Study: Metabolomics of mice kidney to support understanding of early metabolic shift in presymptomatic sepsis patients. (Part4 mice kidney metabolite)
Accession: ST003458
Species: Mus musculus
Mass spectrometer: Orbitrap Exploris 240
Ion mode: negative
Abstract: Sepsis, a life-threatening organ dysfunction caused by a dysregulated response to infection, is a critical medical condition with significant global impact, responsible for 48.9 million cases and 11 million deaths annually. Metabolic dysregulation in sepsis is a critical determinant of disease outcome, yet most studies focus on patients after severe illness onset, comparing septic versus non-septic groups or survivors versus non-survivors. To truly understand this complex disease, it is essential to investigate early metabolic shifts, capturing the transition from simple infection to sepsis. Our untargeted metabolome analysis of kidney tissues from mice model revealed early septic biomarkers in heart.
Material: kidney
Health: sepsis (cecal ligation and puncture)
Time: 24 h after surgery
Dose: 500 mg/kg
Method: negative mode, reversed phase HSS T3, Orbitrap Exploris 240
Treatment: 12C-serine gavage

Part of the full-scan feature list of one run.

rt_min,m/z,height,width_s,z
2.10,268.978,2.3e5,4,1
2.10,188.949,2.0e5,5,-
2.10,183.947,1.8e5,4,-
2.10,313.005,1.7e5,3,1
2.10,229.972,1.6e5,4,-
2.10,203.014,1.4e5,4,-
2.10,185.963,1.3e5,4,-
2.10,227.973,1.2e5,3,-
2.10,144.959,1.2e5,5,-
2.10,87.009,9.4e4,4,-
2.10,221.012,8.9e4,3,-
2.10,234.976,8.1e4,4,-
2.10,115.021,7.9e4,6,-
2.10,180.917,7.7e4,6,-
2.10,201.038,7.1e4,3,-
2.10,410.888,6.9e4,4,1
2.10,375.918,6.8e4,4,-
2.10,376.926,6.3e4,4,-
2.11,116.929,2.6e5,4,-
2.11,178.920,2.3e5,6,-
2.11,346.880,2.1e5,6,1
2.11,233.947,1.4e5,8,-
2.11,420.916,1.2e5,4,1
2.11,332.900,1.0e5,5,-
2.11,464.942,9.4e4,4,-
2.11,377.898,8.4e4,6,1
2.11,374.042,5.9e4,3,-
2.11,172.947,5.7e4,10,-
2.11,189.957,5.6e4,8,-
2.12,392.885,8.4e4,6,1
2.12,262.087,8.2e4,4,-
2.12,267.944,6.6e4,6,-
2.15,213.889,3.3e5,9,-
2.15,215.886,2.1e5,9,-
2.15,223.918,1.7e5,9,-
2.15,262.909,8.7e4,8,-
2.15,169.899,8.4e4,9,-
2.15,179.928,6.7e4,9,-
2.15,379.877,6.3e4,5,-
2.15,261.073,6.2e4,3,-
2.16,157.872,1.0e5,4,-
2.17,228.099,1.4e5,4,1
2.17,187.109,7.8e4,4,-
2.18,257.819,1.0e5,10,-
2.19,255.822,1.0e5,10,-
2.21,341.984,3.8e5,4,1
2.21,201.958,1.8e5,3,-
2.21,352.013,1.5e5,4,1
2.21,144.923,1.4e5,9,-
2.21,157.968,1.3e5,3,-
2.21,362.042,1.2e5,4,1
2.21,173.963,1.2e5,3,-
2.21,173.093,1.1e5,4,-
2.21,99.926,7.0e4,4,-
2.24,219.845,1.9e5,10,-
2.24,221.842,1.3e5,10,-
2.26,199.899,1.6e5,9,-
2.26,187.874,1.6e5,8,-
2.26,189.871,1.1e5,9,-
2.26,123.878,8.7e4,10,-
2.26,275.919,7.3e4,8,-
2.27,153.913,1.2e5,10,-
2.27,265.890,7.5e4,8,-
2.27,143.884,7.4e4,7,-
2.27,165.844,6.8e4,8,-
2.28,163.847,2.1e5,8,-
2.28,161.850,2.0e5,8,-
2.28,209.834,1.7e5,8,-
2.28,219.863,1.6e5,8,-
2.28,129.867,1.4e5,9,-
2.28,119.908,8.5e4,8,-
2.28,283.856,6.0e4,8,-
2.29,238.875,1.0e5,9,-
2.29,293.885,8.9e4,8,-
2.29,228.846,8.4e4,8,-
2.29,213.873,8.1e4,9,-
2.29,303.913,6.8e4,9,-
2.32,158.908,8.2e4,8,-
2.32,102.934,6.9e4,6,-
2.33,248.976,3.2e5,4,-
2.33,360.953,2.3e5,5,1
2.33,304.869,2.1e5,22,1
2.33,237.055,2.0e5,4,-
2.33,238.948,1.7e5,4,-
2.33,326.964,1.4e5,4,-
2.33,338.972,1.3e5,4,-
2.33,294.962,6.5e4,4,-
2.33,185.947,6.3e4,6,-
2.33,328.960,5.7e4,3,-
2.34,352.022,4.3e5,3,1
2.34,545.063,4.2e5,3,-
2.34,510.005,3.7e5,3,1
2.34,233.953,3.5e5,3,-
2.34,293.975,3.4e5,4,1
2.34,282.937,3.4e5,4,-
2.34,273.917,2.6e5,3,-
2.34,499.058,2.6e5,3,-
2.34,283.946,2.5e5,3,-
2.34,463.999,2.4e5,4,1
2.34,301.982,2.3e5,4,1
